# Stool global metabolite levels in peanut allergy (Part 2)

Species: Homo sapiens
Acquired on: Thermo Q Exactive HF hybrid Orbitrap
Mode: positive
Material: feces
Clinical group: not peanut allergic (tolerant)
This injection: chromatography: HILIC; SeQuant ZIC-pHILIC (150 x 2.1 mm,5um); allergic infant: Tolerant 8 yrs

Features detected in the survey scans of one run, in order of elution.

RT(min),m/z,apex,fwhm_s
9.01,129.7619,1.3e5,10
9.04,113.0349,8.0e5,14
9.04,242.1012,6.2e5,22
9.04,339.1781,5.2e5,16
9.04,131.0838,4.5e5,15
9.04,202.1082,2.9e5,24
9.04,273.1431,2.7e5,20
9.04,361.2464,2.4e5,22
9.04,227.1149,2.4e5,9
9.04,336.2005,2.3e5,12
9.04,334.1852,2.0e5,14
9.04,251.1378,1.9e5,17
9.04,208.6348,1.6e5,9
9.04,341.1718,1.5e5,17
9.04,296.0989,1.4e5,9
9.04,325.1388,1.3e5,14
9.04,332.1923,1.3e5,17
9.06,118.0402,4.8e5,11
9.06,186.0766,3.8e5,9
9.06,118.3914,3.4e5,18
9.06,362.1901,2.0e5,15
9.06,336.2033,1.9e5,9
9.06,130.0709,1.8e5,14
9.06,247.1113,1.5e5,11
9.06,130.1406,1.5e5,15
9.06,227.1132,1.4e5,17
9.09,72.0704,3.0e5,11
9.09,318.1645,2.8e5,22
9.09,361.2428,2.7e5,14
9.09,117.8058,2.5e5,15
9.09,118.1364,2.0e5,14
9.09,118.3683,2.0e5,17
9.09,118.0366,1.9e5,8
9.09,118.1176,1.8e5,12
9.09,127.1231,1.7e5,13
9.09,130.1012,1.5e5,13
9.09,194.1028,1.5e5,12
9.12,159.1132,8.2e5,9
9.12,173.0921,7.3e5,17
9.12,162.0550,6.6e5,8
9.12,177.0873,5.3e5,11
9.12,339.1744,4.8e5,21
9.12,77.0919,3.8e5,9
9.12,318.1678,3.2e5,18
9.12,316.1403,3.1e5,12
9.12,289.2077,2.6e5,8
9.12,171.1134,2.5e5,15
9.12,246.0365,2.4e5,8
9.12,268.1282,2.1e5,8
9.12,243.1326,2.0e5,16
9.12,334.1875,1.9e5,11
9.12,290.1222,1.7e5,18
9.12,121.7951,1.7e5,15
9.12,225.1354,1.6e5,6
9.12,117.6873,1.5e5,11
9.14,341.1327,6.5e5,15
9.14,117.7820,4.5e5,16
9.14,118.3924,4.0e5,12
9.14,335.1797,3.8e5,11
9.14,218.1568,3.3e5,15
9.14,123.0969,1.8e5,11
9.14,130.0505,1.5e5,35
9.17,162.0553,8.0e5,15
9.17,147.0767,5.5e5,9
9.17,341.1361,5.2e5,14
9.17,116.0933,4.6e5,6
9.17,187.1083,3.5e5,16
9.17,146.0816,3.2e5,14
9.17,316.1374,2.6e5,20
9.17,270.1170,1.8e5,23
9.17,442.1945,1.7e5,18
9.17,246.0384,1.5e5,7
9.17,123.0405,1.4e5,12
9.17,311.1230,1.4e5,12
9.17,107.8880,1.4e5,9
9.19,224.0561,8.8e5,17
9.19,335.1826,4.3e5,9
9.19,115.0506,3.8e5,9
9.19,117.7830,3.4e5,21
9.19,96.0814,2.7e5,20
9.19,442.1898,2.4e5,20
9.19,314.0831,2.1e5,7
9.19,278.1241,2.0e5,12
9.19,72.0928,1.9e5,15
9.19,164.0742,1.8e5,10
9.19,238.0712,1.6e5,7
9.22,200.0912,8.9e5,21
9.22,86.0970,7.7e5,31
9.22,176.0923,5.5e5,17
9.22,190.1077,5.2e5,28
9.22,141.0660,4.1e5,6
9.22,204.1237,4.0e5,14
9.22,347.0960,2.7e5,12
9.22,216.0972,2.4e5,13
9.22,88.0763,2.1e5,15
9.22,289.1752,2.0e5,9
9.22,183.0761,2.0e5,6
9.24,260.1251,8.1e5,14
9.24,177.0877,5.6e5,13
9.24,150.0589,5.0e5,10
9.24,211.0702,4.8e5,11
9.24,203.1381,4.4e5,13
9.24,118.1327,3.4e5,12
9.24,166.0867,3.2e5,9
9.24,291.1558,2.1e5,13
9.24,333.1650,1.9e5,9
9.24,198.1972,1.8e5,11
9.24,259.1294,1.7e5,6
9.24,295.1638,1.6e5,13
9.24,273.1075,1.5e5,12
9.24,250.1400,1.5e5,9
9.26,182.0810,6.1e5,4
9.26,133.5845,5.4e5,13
9.26,164.0918,4.8e5,9
9.26,203.1397,4.4e5,15
9.26,169.0975,4.0e5,10
9.26,279.1001,2.9e5,10
9.26,204.1220,2.7e5,14
9.26,224.1114,2.7e5,10
9.26,304.1858,2.3e5,15
9.26,210.1113,2.1e5,9
9.29,260.1228,7.5e5,16
9.29,133.0612,6.7e5,5
9.29,211.0719,5.8e5,12
9.29,182.0919,5.6e5,8
9.29,135.1018,5.1e5,31
9.29,262.1464,4.8e5,14
9.29,133.5840,4.7e5,9
9.29,245.1499,4.1e5,37
9.29,275.1219,2.8e5,9
9.29,214.1074,2.6e5,17
9.29,174.1130,2.5e5,17
9.29,262.1289,2.3e5,7
9.29,339.1168,2.2e5,7
9.29,260.1124,2.0e5,8
9.29,157.0968,1.9e5,7
9.29,220.1175,1.8e5,9
9.29,302.2053,1.7e5,6
9.29,407.1685,1.5e5,8
9.32,218.1125,4.3e5,10
9.32,198.1961,2.6e5,10
9.32,286.1291,2.5e5,15
9.32,216.1227,2.2e5,14
9.34,116.0256,8.4e5,7
9.34,115.7973,4.4e5,10
9.34,254.1481,3.3e5,9
9.34,337.1589,3.3e5,12
9.34,228.0325,2.8e5,9
9.34,232.1167,2.8e5,48
9.34,225.1222,2.5e5,7
9.34,281.1501,2.3e5,7
9.36,232.1361,5.5e5,10
9.36,128.1072,5.0e5,14
9.36,254.1506,3.1e5,14
9.36,210.1133,2.6e5,14
9.36,286.1266,2.2e5,14
9.36,188.0905,1.9e5,6
9.36,122.1090,1.7e5,8
9.39,116.1165,7.9e5,11
9.39,157.0975,7.2e5,14
9.39,232.1188,4.6e5,11
9.39,121.0814,4.1e5,11
9.39,116.1200,3.3e5,4
9.39,345.2259,2.9e5,21
9.39,237.1488,2.6e5,11
9.39,407.1633,2.3e5,12
9.39,115.9962,1.9e5,20
9.41,170.0921,3.7e5,7
9.41,147.1149,3.6e5,13
9.41,345.2224,2.7e5,27
9.41,289.1399,2.7e5,11
9.41,212.0908,2.6e5,8
9.41,237.1465,2.5e5,10
9.41,271.1399,2.5e5,8
9.43,114.0919,6.0e5,10
9.43,218.1141,5.0e5,24
9.43,188.0922,3.5e5,7
9.43,128.1075,3.3e5,11
9.43,200.1036,2.6e5,10
9.43,77.7558,1.7e5,11
9.45,224.0909,3.5e5,15
9.45,337.1613,3.5e5,8
9.45,145.6987,2.5e5,16
9.45,184.4859,2.1e5,8
9.45,86.3659,1.8e5,10
9.45,96.2291,1.7e5,11
9.48,240.1239,6.3e5,18
9.48,192.1081,5.7e5,9
9.48,116.3678,5.2e5,21
9.48,234.1345,4.8e5,26
9.48,115.7974,4.4e5,15
9.48,121.0814,4.1e5,12
9.48,169.0976,3.5e5,13
9.48,116.3455,3.2e5,13
9.48,77.9443,2.1e5,8
9.48,122.0602,2.0e5,20
9.50,230.1145,7.2e5,17
9.50,115.7753,5.5e5,18
9.50,176.1283,3.5e5,8
9.50,240.1334,3.5e5,11
9.50,232.1292,3.1e5,14
9.50,91.0546,2.9e5,9
9.50,289.1378,2.8e5,21
9.50,231.0986,2.6e5,21
9.50,267.1329,2.3e5,11
9.50,298.1492,1.6e5,30
9.52,240.1218,7.1e5,15
9.52,147.0444,6.2e5,17
9.52,222.1343,5.3e5,10
9.52,234.1324,4.3e5,38
9.52,327.1562,3.3e5,9
9.52,227.1285,3.1e5,14
9.52,269.1485,3.0e5,14
9.52,292.1012,2.9e5,10
9.52,211.1062,2.3e5,10
9.52,139.0182,2.2e5,22
9.52,297.1428,2.1e5,12
9.52,267.1198,2.1e5,6
9.52,115.6819,1.8e5,7
9.52,116.4620,1.7e5,7
9.55,230.1126,7.3e5,19
9.55,174.0878,4.5e5,13
9.55,218.1381,4.0e5,13
9.55,262.1661,3.6e5,15
9.55,207.0976,3.6e5,7
9.55,210.0770,3.6e5,17
9.55,245.1395,3.3e5,17
9.55,240.1352,3.2e5,18
9.55,222.1323,3.2e5,9
9.55,171.1128,3.0e5,7
9.55,156.0658,2.7e5,20
9.55,231.0964,2.3e5,16
9.55,297.1456,2.1e5,14
9.55,281.1494,1.9e5,11
9.55,360.1999,1.6e5,15
9.57,182.1249,6.9e5,14
9.57,204.0976,4.0e5,16
9.57,245.1372,3.9e5,14
9.57,259.0937,3.9e5,17
9.57,259.1279,3.6e5,17
9.57,187.1081,3.1e5,18
9.57,180.1023,2.8e5,14
9.57,210.0755,2.7e5,21
9.57,227.1265,2.6e5,14
9.57,273.1148,2.4e5,19
9.57,118.0654,2.4e5,11
9.57,248.1482,2.3e5,15
9.57,225.0975,2.3e5,24
9.57,198.0868,2.2e5,8
9.57,287.1222,1.9e5,26
9.57,319.1512,1.7e5,14
9.57,118.1095,1.5e5,9
9.60,234.1437,8.4e5,18
9.60,259.0913,4.0e5,16
9.60,256.1383,3.1e5,14
9.60,337.1622,2.2e5,14
9.60,319.1483,2.1e5,12
9.60,121.1016,1.7e5,11
9.60,103.1236,1.6e5,28
9.60,275.0725,1.5e5,6
9.60,288.1906,1.5e5,12
9.60,204.1238,1.4e5,8
9.60,375.1875,1.4e5,5
9.60,105.0744,1.3e5,12
9.60,107.8871,1.3e5,7
9.62,182.0365,7.7e5,11
9.62,262.1640,4.3e5,18
9.62,417.2453,2.6e5,16
9.62,258.1072,2.2e5,31
9.62,133.1056,2.1e5,11
9.62,95.0497,2.1e5,12
9.62,144.9823,2.1e5,14
9.62,191.1058,1.8e5,8
9.62,231.1713,1.6e5,16
9.62,223.0999,1.5e5,11
9.62,403.2286,1.3e5,13
9.62,209.1175,1.3e5,11
9.62,375.2373,1.3e5,15
9.65,119.0495,8.8e5,20
9.65,256.0803,5.8e5,15
9.65,143.0819,5.6e5,14
9.65,91.0548,5.1e5,14
9.65,254.1011,4.0e5,17
9.65,252.1069,3.2e5,14
9.65,258.0985,3.1e5,21
9.65,248.1502,2.4e5,9
9.65,286.1410,2.3e5,18
9.65,210.1120,2.2e5,6
9.65,280.1374,1.7e5,12
9.65,194.0452,1.6e5,9
9.65,228.0876,1.6e5,11
9.65,281.1508,1.5e5,8
9.65,205.0819,1.4e5,17
9.65,124.0397,1.4e5,12
9.65,223.1073,1.3e5,8
9.68,274.0907,7.1e5,15
9.68,202.0828,7.0e5,15
9.68,214.0718,6.2e5,13
9.68,256.0826,5.1e5,16
9.68,248.1230,4.4e5,22
9.68,214.1196,4.4e5,16
9.68,258.0960,3.9e5,11
9.68,258.1096,3.5e5,18
9.68,259.1299,3.5e5,10
9.68,206.1015,3.4e5,27
9.68,220.1170,3.4e5,14
9.68,242.1123,3.2e5,24
9.68,388.2530,2.5e5,19
9.68,286.1386,1.9e5,24
9.68,267.1351,1.9e5,17
9.68,371.1431,1.7e5,18
9.68,253.1538,1.7e5,14
9.68,314.0825,1.7e5,11
9.68,231.1692,1.6e5,12
9.68,244.0784,1.5e5,8
9.68,146.9806,1.5e5,11
9.68,236.1831,1.4e5,17
9.68,292.1037,1.4e5,9
9.68,195.1132,1.3e5,12
9.68,314.0863,1.3e5,15
9.68,209.1270,1.3e5,15
9.70,305.1355,8.4e5,18
9.70,242.1012,7.4e5,14
9.70,274.0930,6.8e5,15
9.70,135.1020,6.3e5,21
9.70,182.1265,5.6e5,8
9.70,245.1485,4.7e5,21
9.70,214.0700,4.4e5,17
9.70,198.0878,4.3e5,15
9.70,214.1180,4.1e5,18
9.70,242.1146,3.1e5,18
9.70,207.0979,2.9e5,12
9.70,252.1090,2.5e5,27
9.70,278.1219,2.3e5,31
9.70,270.1432,2.1e5,8
9.70,100.0761,2.1e5,14
9.70,201.0861,2.0e5,14
9.70,210.1134,1.9e5,13
9.70,241.1195,1.9e5,16
9.70,280.1405,1.8e5,19
9.70,227.1034,1.8e5,26
9.70,288.1925,1.7e5,11
9.70,375.2331,1.7e5,9
9.70,252.1356,1.7e5,9
9.70,341.1433,1.6e5,8
9.70,286.1857,1.5e5,14
9.70,289.1491,1.4e5,8
9.70,388.2577,1.4e5,13
9.73,305.1328,7.6e5,18
9.73,155.0455,7.2e5,16
9.73,245.1507,5.3e5,24
9.73,248.1251,3.6e5,24
9.73,273.1092,3.5e5,19
9.73,201.0875,3.0e5,25
9.73,225.0992,3.0e5,10
9.73,160.1089,2.6e5,12
9.73,213.0978,2.1e5,40
9.73,205.0898,1.7e5,16
9.73,278.1248,1.6e5,27
9.73,371.1466,1.6e5,9
9.73,320.1323,1.6e5,17
9.73,138.0191,1.4e5,7
9.73,244.1281,1.4e5,16
9.73,181.0975,1.3e5,10
9.76,304.1518,3.0e5,22
9.76,190.1437,2.3e5,12
9.76,236.1116,2.1e5,19
9.76,270.1461,1.6e5,16
9.76,133.1057,1.5e5,15
9.78,258.1437,4.7e5,19
9.78,128.0710,2.8e5,10
9.78,226.0810,2.7e5,18
9.78,139.0182,2.2e5,19
9.78,201.0371,2.0e5,9
9.78,138.0553,1.8e5,21
9.78,288.1177,1.7e5,12
9.78,189.0872,1.7e5,22
9.80,304.1486,3.7e5,16
9.80,196.0823,3.5e5,16
9.80,190.1443,3.0e5,10
9.80,237.1222,2.6e5,15
9.80,226.0831,2.3e5,21
9.80,273.1431,2.1e5,15
9.80,278.1518,1.8e5,16
9.80,234.0983,1.8e5,25
9.80,178.0714,1.6e5,14
9.80,227.1016,1.6e5,12
9.80,88.0765,1.4e5,7
9.80,312.1274,1.3e5,21
9.80,195.1229,1.3e5,12
9.82,160.1692,7.0e5,6
9.82,258.1459,4.5e5,18
9.82,196.0811,2.6e5,12
9.82,277.1490,2.4e5,18
9.82,277.0907,2.1e5,16
9.82,145.0611,1.3e5,10
9.82,213.1242,1.3e5,13
9.85,218.1141,8.6e5,14
9.85,163.0714,6.4e5,10
9.85,158.0818,6.1e5,13
